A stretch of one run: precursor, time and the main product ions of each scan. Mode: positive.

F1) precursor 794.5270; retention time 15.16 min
113.133 7
129.100 6
173.114 6
231.088 6
232.165 8
472.244 9
484.374 7
547.868 6
683.494 12
706.296 6
709.897 6
721.362 17
731.554 9
735.510 6
759.613 7
768.459 6
794.529 100

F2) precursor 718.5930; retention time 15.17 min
147.051 4
268.972 3
283.299 7
313.169 3
412.889 3
474.403 3
669.925 4
689.436 3
691.404 3
706.001 6
718.598 100

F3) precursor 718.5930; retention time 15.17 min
221.083 2
270.141 2
301.081 2
327.293 2
385.264 2
429.284 2
438.834 3
463.282 2
533.452 2
545.473 2
585.493 3
603.415 2
608.063 2
633.519 2
678.383 2
705.936 2
718.602 100

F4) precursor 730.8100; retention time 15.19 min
149.020 16
293.995 21
298.232 12
359.194 44
359.202 14
489.342 13
537.429 12
601.481 50
681.258 12
691.444 15
705.485 35
707.583 22
714.219 16
717.417 11
730.817 100

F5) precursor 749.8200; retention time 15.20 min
99.122 100
173.118 39
339.006 44
353.323 37
408.287 33
409.764 41
438.787 37
468.942 48
496.089 35
537.821 39
548.381 46
580.907 33
620.404 37
623.897 48
624.467 37
676.676 43

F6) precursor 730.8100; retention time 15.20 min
283.181 6
339.186 3
456.964 3
492.857 3
543.319 3
619.476 8
629.482 4
638.911 3
645.396 3
648.928 4
648.951 4
730.819 100

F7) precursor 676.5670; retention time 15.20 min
125.023 7
174.024 8
184.895 8
269.242 9
349.205 9
417.784 8
633.477 7
638.000 7
676.576 100

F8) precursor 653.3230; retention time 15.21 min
117.090 59
179.117 36
271.049 41
273.188 43
380.297 31
528.907 43
533.356 34
535.998 100
560.527 34
608.550 33
613.023 34
613.482 33
618.571 31
618.611 33
619.273 38
621.419 38
636.584 72

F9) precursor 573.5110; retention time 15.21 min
190.092 12
295.160 24
484.472 17
500.285 19
533.461 100
556.228 15

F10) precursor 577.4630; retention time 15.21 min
235.243 42
255.946 74
295.199 100
494.029 49
515.510 70
531.421 72

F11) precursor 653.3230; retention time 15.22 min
200.983 28
204.149 30
262.243 22
281.260 28
319.215 20
367.220 23
407.158 20
458.941 56
501.006 20
522.226 23
612.441 24
636.582 100
649.818 60

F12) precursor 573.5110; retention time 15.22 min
223.989 21
297.182 26
496.832 48
533.419 29
533.460 100
534.467 29

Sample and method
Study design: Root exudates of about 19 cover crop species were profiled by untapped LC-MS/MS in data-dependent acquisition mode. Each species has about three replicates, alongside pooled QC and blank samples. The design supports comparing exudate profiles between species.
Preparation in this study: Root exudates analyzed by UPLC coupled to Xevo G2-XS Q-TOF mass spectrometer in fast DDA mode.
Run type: pooled QC
Study: CoverCrop RootExudates LCMS/MS DDA
Accession: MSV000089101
